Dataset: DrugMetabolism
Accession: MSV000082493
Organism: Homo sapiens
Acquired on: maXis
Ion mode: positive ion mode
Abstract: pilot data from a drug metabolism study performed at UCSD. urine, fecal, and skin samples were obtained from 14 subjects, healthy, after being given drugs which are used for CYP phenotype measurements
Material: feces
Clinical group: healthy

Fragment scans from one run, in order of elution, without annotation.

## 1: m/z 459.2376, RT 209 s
mz,intensity
81.0289,100
159.0750,20
171.1164,40
215.1100,20
231.1392,24
273.1885,41
274.1914,21
285.1545,21
297.1778,22
299.1612,45
303.1657,52
337.2163,38
349.1722,26
355.2239,74
356.2255,42
363.1935,33
367.1949,21
381.2054,21
383.2192,34
385.2021,22
407.2266,31
425.2329,67
426.2363,21
441.2320,67
443.2453,44
456.2190,23
457.2352,27
459.2314,20

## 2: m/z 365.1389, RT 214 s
mz,intensity
109.0982,2
124.0708,3
135.1142,2
147.1097,3
169.0145,3
171.0274,3
212.2035,3
225.1537,3
234.1768,3
240.1091,3
248.0947,3
261.1281,3
267.0560,2
294.1928,3
302.1460,3
303.1360,3
304.1647,4
307.1055,2
313.2184,2
325.3947,4
327.0642,3
331.2239,3
349.2441,4
349.3352,3
353.2029,2
356.1753,4
363.2080,4
365.1375,100

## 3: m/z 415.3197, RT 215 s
mz,intensity
91.0557,29
126.1243,58
127.0940,29
197.1311,19
230.1789,21
249.1178,29
255.2314,29
261.1132,36
262.1277,32
273.2167,63
273.2552,22
288.1183,28
291.1519,26
294.0336,27
297.2440,26
298.1496,22
299.2549,23
305.2293,24
320.1622,39
323.2335,23
379.2932,33
386.8594,22
387.1189,20
387.2046,35
395.1473,36
397.3136,100
398.3579,40
398.8512,20

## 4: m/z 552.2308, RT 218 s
mz,intensity
337.1052,6
357.2794,8
395.2269,13
396.2274,5
413.2426,10
414.2305,5
431.2456,6
493.1942,6
494.1911,5
511.2021,35
512.2064,6
513.1948,6
529.2173,100
530.2131,22
547.2243,16
549.2976,4
549.3800,5

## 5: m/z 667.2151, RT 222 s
mz,intensity
337.1056,59
338.1127,11
353.0993,100
354.1064,24
355.1096,7

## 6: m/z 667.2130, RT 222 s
mz,intensity
180.1024,7
297.1334,4
299.1380,4
312.1111,5
337.1058,45
349.2332,4
353.1012,100
354.1044,23
355.1041,6
378.1935,5
456.0843,5
466.2443,4
487.2504,4
489.1880,6
618.3750,5
622.0273,8
665.4039,6

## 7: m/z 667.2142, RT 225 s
mz,intensity
147.0794,5
179.0901,5
207.1051,4
259.2013,5
285.0909,4
317.1792,4
335.2241,4
336.1938,4
337.1048,100
337.1510,6
337.2325,5
338.1114,19
351.2139,5
353.1009,61
354.0755,4
354.1106,11
369.1629,6
387.1943,4
485.1898,5
490.2808,4
546.0952,5
549.2347,5
585.2442,4
609.2598,10
610.2638,4
622.0232,5
634.1154,5
648.3025,5

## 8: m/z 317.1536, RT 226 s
mz,intensity
126.0874,7
149.0590,100
150.0601,7
150.0882,4
180.1010,28
181.1061,7
242.0636,6
261.1844,5
299.2487,4
315.1594,5

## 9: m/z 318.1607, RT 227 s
mz,intensity
93.0677,7
105.0382,5
149.0563,10
180.1021,100
181.1056,9
206.0487,8
224.0618,9
242.0710,12
295.1466,5
316.2898,5

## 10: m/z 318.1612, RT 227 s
mz,intensity
106.0293,8
126.0872,11
132.0811,8
137.0602,22
143.1067,8
147.0504,9
149.0608,10
150.0586,35
156.0633,7
180.1006,100
181.0983,22
198.1322,8
199.1718,11
206.0484,26
207.1611,10
210.1846,8
224.0616,38
239.1664,8
242.0664,21
253.0171,7
270.2741,12
281.1049,8
281.2456,12
292.8960,9
295.0471,7
300.3073,10
301.2405,8
303.1640,9

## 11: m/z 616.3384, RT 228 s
mz,intensity
148.0712,8
180.1018,23
202.0844,37
247.9342,5
305.1881,9
313.1526,11
315.1699,100
316.1680,20
325.1574,5
327.1674,50
328.1742,5
331.1339,6
331.9518,6
349.1444,4
367.1524,7
393.9685,6
475.9870,5
511.2433,5
540.0054,7
558.0186,5
613.3486,6

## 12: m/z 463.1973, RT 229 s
mz,intensity
105.0686,3
149.0429,3
149.1320,3
151.0720,4
159.1174,3
169.1042,3
204.0764,3
231.0728,3
243.0799,4
244.0697,3
280.1394,4
289.1142,3
316.1766,3
318.2252,4
341.1495,4
343.7481,4
347.1050,6
351.1337,5
405.0260,4
406.7856,5
425.1629,5
436.7225,4
444.1961,3
460.3184,7
461.1982,4
461.2692,7
461.3377,5
463.1936,100

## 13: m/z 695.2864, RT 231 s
mz,intensity
131.0858,11
190.0826,7
269.0361,6
270.1446,6
278.0487,6
288.0541,7
297.0703,6
303.1693,6
313.1042,9
332.1971,8
353.2369,7
383.1732,7
383.2090,12
385.2896,8
413.2624,8
453.1856,7
490.2695,8
537.2570,8
562.2247,10
567.0075,7
601.2933,6
635.2796,6
636.3087,7
676.8287,6
692.3278,12
692.4720,8
693.3404,10
695.2917,100

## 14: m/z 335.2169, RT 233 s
mz,intensity
81.0266,64
99.0808,53
132.0820,86
149.0571,97
150.0593,83
167.1068,86
188.1498,83
202.8967,75
206.1269,56
223.0883,69
224.9259,67
235.2008,64
241.0369,100
243.2147,50
244.0975,67
245.1483,44
247.8250,44
254.1355,44
271.2032,72
273.1923,47
304.0259,53
311.1047,67
313.1737,61
320.2384,86
325.1585,81
332.1972,50
333.1706,67
333.2230,100

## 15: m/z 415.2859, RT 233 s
mz,intensity
125.0938,5
133.0962,13
151.1161,5
158.0308,6
160.1237,6
186.9245,5
194.1242,5
201.1595,7
225.1614,8
235.2078,7
243.1879,5
243.2091,5
255.2170,6
267.1189,7
267.2117,5
326.2878,7
331.2542,7
339.3050,5
357.2137,8
357.2783,43
358.2974,8
361.2916,6
381.3239,30
394.1601,8
397.2677,8
413.2111,5
413.2677,13
415.2878,100

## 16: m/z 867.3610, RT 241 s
mz,intensity
131.0815,4
206.1135,4
234.1436,5
265.0544,4
271.2086,4
296.2259,4
297.2387,4
371.2096,5
377.2105,5
381.1413,5
427.1831,5
437.1849,7
438.1999,7
452.3178,7
453.1255,4
453.1645,15
455.3011,4
458.3281,5
537.7248,4
608.2764,4
652.8752,4
747.3328,7
798.3300,4
807.3635,4
864.4078,4
865.4418,5
865.5222,5
867.3584,100

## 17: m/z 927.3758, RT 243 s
mz,intensity
183.1182,4
323.0928,4
323.9398,5
429.1537,4
437.1946,28
438.2037,10
464.5054,4
494.1953,5
515.3987,4
568.3541,5
573.2697,4
597.6282,4
618.2092,6
628.2037,4
660.6462,5
662.7017,6
680.2021,6
725.3333,5
751.2772,6
759.2991,6
819.1285,5
827.8334,4
867.3602,9
868.3802,5
882.2942,6
885.2458,4
893.8609,4
927.3774,100

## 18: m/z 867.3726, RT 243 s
mz,intensity
261.1392,40
262.2557,44
270.1689,60
305.2249,47
319.1508,38
365.2257,69
387.1579,59
407.0650,37
409.2347,41
454.1903,54
500.1869,43
510.7758,44
524.3424,47
528.6112,47
567.2479,40
589.3960,49
599.8188,37
605.0366,38
628.3229,46
672.3002,37
715.1520,46
722.1794,37
748.3427,44
749.3043,40
807.3401,100
807.3988,60
808.3394,90
865.3881,53

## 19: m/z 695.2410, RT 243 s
mz,intensity
183.1001,4
233.0709,6
337.1043,22
338.1041,5
369.1838,4
369.2128,5
378.1566,5
381.0733,7
381.1324,100
382.1342,16
383.1504,4
385.1946,6
398.2300,4
432.2688,5
457.3866,5
493.2532,4
548.2377,4
587.0111,5
603.3239,4
639.3040,5
692.4482,4
693.2585,5
693.3290,5
693.4352,4

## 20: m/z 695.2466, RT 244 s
mz,intensity
115.9636,4
153.1259,4
259.0937,5
279.1669,4
337.1081,27
347.1850,4
381.0750,6
381.1344,100
382.1346,35
419.1719,6
518.7607,4
549.0944,4
692.4629,5
693.4522,6

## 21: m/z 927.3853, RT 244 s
mz,intensity
155.0702,4
180.1022,7
197.1278,4
217.0980,4
275.1587,6
303.1203,5
458.2850,4
521.1960,6
530.7135,4
544.3110,5
550.0876,5
568.1684,5
613.2532,7
615.1249,5
627.2427,7
630.3250,4
664.0542,4
747.3258,5
747.5156,5
776.2349,5
833.0059,5
867.3560,13
875.6155,5
885.0813,5
924.4473,4
925.4048,6
925.5377,5
927.3784,100

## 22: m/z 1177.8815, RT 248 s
mz,intensity
339.2693,6
357.2803,100
358.2836,22
359.2873,4
375.2907,28
376.2951,7
393.2998,4
767.5808,7
785.5920,92
786.5957,46
787.5963,14

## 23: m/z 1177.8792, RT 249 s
mz,intensity
339.2751,6
357.2793,96
358.2817,30
373.2757,4
375.2909,24
376.2959,9
767.5778,7
783.5749,8
784.5787,9
785.5912,100
786.5942,50
787.6005,15

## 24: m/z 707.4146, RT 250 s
mz,intensity
149.0589,100
150.0621,11
315.1230,12

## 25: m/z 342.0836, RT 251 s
mz,intensity
105.0309,60
106.0348,5
149.0586,100
150.0633,10
163.0734,8
182.9756,4
194.9746,6
200.9840,5
239.0020,21
265.0161,20
267.0172,5
281.0332,8
283.0270,95
284.0305,13
285.0305,8
340.1130,8
342.0847,21

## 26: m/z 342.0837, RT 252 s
mz,intensity
105.0308,100
106.0354,4
149.0582,74
150.0622,14
163.0741,10
212.9869,7
239.0019,15
265.0179,17
281.0334,7
283.0272,71
284.0312,10
285.0251,8
340.1191,14
342.0820,24

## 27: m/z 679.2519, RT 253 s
mz,intensity
245.2226,5
263.2341,9
264.2433,6
337.1055,64
338.1021,7
355.2897,8
363.1239,6
365.1383,100
366.1399,26
676.3875,4
677.4525,6

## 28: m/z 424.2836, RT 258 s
mz,intensity
135.0291,6
142.0263,15
149.0627,7
152.0332,6
171.0794,11
181.9869,6
198.9954,8
213.1668,9
218.0240,6
248.1714,8
249.0684,10
252.2707,65
253.2759,8
270.2838,13
322.9464,6
331.1713,6
345.0999,6
347.2215,8
350.2460,10
362.6855,7
385.2383,11
386.3014,6
404.4529,12
406.2050,7
406.2669,24
419.0204,6
422.3204,7
424.2857,100

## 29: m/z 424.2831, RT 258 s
mz,intensity
133.0835,9
136.9990,6
164.1446,5
175.1498,6
180.1117,5
198.0517,10
228.0749,7
252.2708,27
253.2717,7
269.1692,6
270.2780,10
303.1662,9
305.1879,5
341.2003,6
350.2499,10
351.1957,5
360.2443,5
365.1919,5
369.3133,6
373.0031,6
375.6628,9
381.2391,9
387.2761,5
405.2198,6
408.3100,6
409.1938,6
409.7495,5
424.2821,100

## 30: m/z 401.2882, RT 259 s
mz,intensity
115.9577,13
128.1168,5
151.1388,3
163.0675,3
177.9843,3
179.1065,7
186.0936,3
247.1804,3
253.0044,3
259.1684,3
277.2010,3
292.1036,5
311.1157,4
317.0497,4
318.0609,4
341.6884,6
343.1801,3
346.9707,3
347.2352,4
356.9868,4
358.2174,5
381.3172,5
383.3206,5
387.1450,3
399.2256,6
399.2757,4
399.3265,12
401.2905,100

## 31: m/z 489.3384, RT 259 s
mz,intensity
121.0898,7
135.1317,8
137.1257,7
167.1426,7
177.1274,8
192.8940,6
228.1195,7
267.1255,9
281.2720,6
298.2690,7
311.1895,6
333.2791,7
334.1048,8
358.1422,9
360.3298,6
365.1026,8
372.8359,6
383.2885,7
392.2278,7
395.7970,9
412.6585,8
423.3260,6
469.2237,6
474.3703,7
487.0952,6
487.3060,9
487.3452,12
489.3420,100

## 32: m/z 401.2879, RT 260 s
mz,intensity
115.9577,2
133.9807,1
135.9695,2
163.0726,2
193.1482,2
216.1776,1
221.1203,1
243.2205,1
289.0892,1
296.2993,1
303.0418,2
307.1457,1
308.9384,2
330.1582,2
335.1117,2
345.1399,2
357.9957,3
359.1928,2
363.2387,2
368.0129,2
377.2548,2
379.1462,2
380.0077,2
381.2065,1
384.2789,2
399.2074,2
399.2998,3
401.2884,100

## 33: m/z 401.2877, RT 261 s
mz,intensity
115.9534,1
133.9684,2
147.1141,1
159.1168,1
163.0488,1
164.9884,1
175.1174,1
177.1279,1
179.0695,1
181.0831,1
187.0273,1
190.0896,1
193.1958,1
230.1501,2
258.1107,1
283.1797,1
303.2460,1
327.1477,1
345.1463,2
352.2359,1
357.0016,2
363.3120,2
376.9987,1
377.9935,1
380.2119,1
383.3138,1
399.3253,3
401.2878,100

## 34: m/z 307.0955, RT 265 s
mz,intensity
95.0831,4
105.0293,7
120.0712,4
121.0927,4
129.0576,3
138.8567,6
151.0947,3
163.0772,48
165.1263,5
189.1655,3
207.0756,4
210.0738,5
217.0515,5
223.1182,4
239.9999,3
288.1972,3
290.2119,3
291.2287,4
292.2604,4
294.1232,4
305.1720,6
305.2182,3
305.2462,3
305.2797,4
307.0965,100

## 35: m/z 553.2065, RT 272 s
mz,intensity
133.0852,2
149.0598,1
165.0919,1
177.1126,3
188.0994,1
210.1203,2
267.1830,1
268.1783,2
270.1425,1
291.2356,2
313.1224,2
333.0967,5
334.0960,2
388.3097,2
431.1677,4
498.2717,1
525.2935,1
546.3166,1
549.8171,2
549.9961,1
550.0853,1
550.3316,4
550.5736,1
550.6554,2
551.3264,16
551.5781,6
551.6501,12
553.2041,100

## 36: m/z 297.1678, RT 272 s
mz,intensity
79.0508,3
83.0823,7
99.0849,4
133.1041,4
135.1324,3
137.0945,3
149.1217,3
161.1307,9
179.1203,4
179.1433,8
179.9953,6
180.1485,6
185.1323,4
187.1479,4
191.0537,3
201.1094,3
207.1413,4
207.1756,6
213.1863,3
249.2326,4
251.0139,4
257.2507,4
277.2123,16
278.2188,3
281.1495,5
282.2787,4
285.1866,4
297.1693,100

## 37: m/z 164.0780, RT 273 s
mz,intensity
105.0310,100
106.0347,8
164.0789,41

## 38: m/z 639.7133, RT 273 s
mz,intensity
87.0401,3
89.0568,8
121.0629,3
131.0687,2
133.0844,9
144.0740,3
163.0741,6
166.0897,7
168.1062,4
177.1151,3
188.0985,2
210.1146,4
265.1628,2
277.1598,2
291.2250,6
297.1667,22
298.1708,5
355.2276,3
365.1352,27
366.1385,7
407.2031,4
451.2332,3
632.0490,2
632.3832,2
637.3718,12
637.7109,21
638.0494,13
639.7083,100

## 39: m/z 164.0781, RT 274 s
mz,intensity
105.0310,100
106.0350,12
164.0780,47

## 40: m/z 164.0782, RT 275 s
mz,intensity
105.0307,100
106.0345,13
164.0778,42

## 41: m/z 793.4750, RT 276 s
mz,intensity
85.0970,1
89.0564,4
133.0835,6
134.0882,1
144.0770,2
165.0904,1
166.0894,2
168.1074,1
175.0970,1
177.1129,2
210.1166,1
219.1202,1
221.1384,3
232.1317,1
243.1534,1
247.2100,1
291.2346,3
335.2617,1
365.1365,2
451.2273,1
455.2242,1
782.4865,2
782.9919,1
790.4616,4
790.7677,1
790.9923,15
791.4940,15
793.4720,100

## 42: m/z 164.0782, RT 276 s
mz,intensity
105.0309,100
106.0337,11
164.0786,32

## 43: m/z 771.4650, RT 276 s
mz,intensity
87.0407,2
89.0565,3
117.0902,1
124.0793,1
127.1467,1
131.0678,1
133.0846,6
155.0966,2
166.0886,1
177.1122,7
188.1007,2
191.1061,1
199.1262,2
221.1390,4
232.1319,2
243.1544,2
247.2053,2
265.1661,2
291.2323,3
353.2186,1
427.1082,1
451.2326,1
728.4015,1
760.4713,1
768.4497,4
768.9798,16
769.4852,13
771.4595,100

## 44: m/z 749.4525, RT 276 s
mz,intensity
87.0395,1
89.0562,3
121.0612,1
131.0691,1
133.0843,6
144.0790,1
155.0982,1
165.0897,2
166.0916,1
175.0956,1
177.1121,6
199.1267,2
221.1386,3
243.1547,2
247.2044,2
265.1651,2
287.1732,1
291.2335,3
292.2373,1
309.1906,1
335.2640,1
707.2969,1
738.4574,2
738.9599,1
746.4394,4
746.9676,19
747.4707,16
749.4471,100

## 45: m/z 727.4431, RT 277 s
mz,intensity
89.0554,4
121.0613,1
124.0794,1
133.0847,9
144.0770,1
155.0974,2
165.0868,1
166.0886,2
175.0976,2
177.1121,4
178.1144,1
188.1015,2
221.1388,4
232.1324,2
243.1524,2
247.2063,3
265.1666,2
291.2297,4
292.2376,1
309.1920,1
335.2606,1
451.2288,1
716.4354,2
716.9432,1
724.4280,4
724.9539,12
725.4570,11
727.4349,100

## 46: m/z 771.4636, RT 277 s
mz,intensity
85.0982,1
89.0561,4
121.0637,2
133.0829,5
144.0765,1
166.0881,2
175.0926,1
177.1118,4
188.1044,1
199.1247,2
210.1166,1
221.1386,2
243.1522,2
247.2063,2
265.1656,2
273.2228,1
291.2346,4
292.2357,1
311.2057,1
427.1060,1
738.4600,1
738.9606,1
760.4767,1
761.4756,1
768.4474,3
768.9834,18
769.4833,17
771.4605,100

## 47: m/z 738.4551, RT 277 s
mz,intensity
89.0570,58
131.0690,17
133.0841,79
144.0791,14
166.0894,21
177.1114,35
188.1041,26
210.1117,16
221.1348,23
232.1312,35
247.2029,31
254.1421,27
276.1568,16
291.2363,35
311.2041,26
333.2169,27
333.7205,21
355.2294,17
355.7339,14
407.2025,15
451.2299,32
495.2548,13
705.4263,16
734.9197,24
735.4232,100
735.9271,62
736.4272,41
738.4574,59

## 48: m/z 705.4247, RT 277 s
mz,intensity
365.1370,100
366.1405,19
702.9440,8
703.4442,6
705.4211,56

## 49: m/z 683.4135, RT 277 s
mz,intensity
87.0402,1
89.0570,3
121.0620,1
133.0840,6
155.0987,2
165.0903,1
177.1117,4
188.1020,1
199.1245,2
209.1181,1
221.1392,2
243.1541,1
247.2052,1
265.1624,1
291.2357,3
337.1042,1
338.1078,1
365.1362,4
366.1394,3
407.2000,1
451.2330,1
495.2594,1
672.4190,2
672.9207,1
680.3947,2
680.9268,9
681.4283,7
683.4080,100

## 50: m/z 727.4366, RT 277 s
mz,intensity
85.0988,1
89.0567,2
133.0841,4
144.0764,1
155.0990,1
165.0918,1
166.0903,2
177.1140,5
188.1023,1
199.1266,1
210.1157,1
221.1393,2
243.1491,1
247.2077,2
265.1682,2
276.1554,1
291.2336,2
309.1881,1
311.2061,1
451.2321,1
694.4358,1
695.4341,1
716.4446,2
716.9406,2
724.4255,2
724.9551,13
725.4568,14
727.4331,100

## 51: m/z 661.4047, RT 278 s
mz,intensity
89.0567,3
102.0655,1
124.0791,1
131.0685,1
133.0840,6
144.0750,1
155.0977,2
165.0887,1
166.0907,1
177.1115,6
188.1013,1
199.1244,2
210.1179,1
221.1362,3
243.1549,1
247.2055,2
265.1646,2
291.2310,2
335.2588,1
365.1368,7
366.1419,1
451.2327,2
650.4097,3
650.9028,1
658.3875,2
658.9158,9
659.4137,7
661.3948,100
